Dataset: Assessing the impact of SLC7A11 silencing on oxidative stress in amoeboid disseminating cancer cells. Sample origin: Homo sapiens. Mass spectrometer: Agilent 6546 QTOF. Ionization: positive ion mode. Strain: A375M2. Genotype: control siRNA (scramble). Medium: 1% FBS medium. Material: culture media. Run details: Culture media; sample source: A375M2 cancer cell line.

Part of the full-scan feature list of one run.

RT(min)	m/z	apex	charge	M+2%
8.30	118.927	7.7e3	-	-
8.30	118.946	7.3e3	-	-
8.30	102.942	6.4e3	-	-
8.31	198.939	2.0e4	-	-
8.31	196.915	1.2e4	-	-
8.31	132.101	1.0e4	-	-
8.31	258.168	9.7e3	1	-
8.31	199.940	5.2e3	-	-
8.33	116.940	3.1e4	-	-
8.33	144.101	1.5e4	-	-
8.33	109.942	9.1e3	-	-
8.35	141.101	1.3e4	-	-
8.35	218.938	1.0e4	-	-
8.35	200.928	5.8e3	-	-
8.35	626.766	5.4e3	-	-
8.36	510.190	1.3e4	2	-
8.36	152.069	1.2e4	-	-
8.36	604.788	6.5e3	-	-
8.36	301.127	6.4e3	-	-
8.36	396.895	6.2e3	-	-
8.36	176.090	6.1e3	-	-
8.36	218.909	6.0e3	-	-
8.38	140.949	1.1e4	-	-
8.38	610.803	6.2e3	-	-
8.38	160.041	6.1e3	-	-
8.38	414.838	5.4e3	-	-
8.40	428.826	2.3e4	-	-
8.40	450.807	9.4e3	-	-
8.40	299.059	8.4e3	-	-
8.40	291.132	7.1e3	-	-
8.40	282.891	6.4e3	-	-
8.40	363.113	5.5e3	-	-
8.40	396.889	5.3e3	-	-
8.41	281.097	1.5e4	-	-
8.41	413.139	1.4e4	1	-
8.41	117.930	1.2e4	-	-
8.41	717.270	9.7e3	1	-
8.41	588.821	8.2e3	-	-
8.41	136.930	6.7e3	-	-
8.41	162.074	6.1e3	-	-
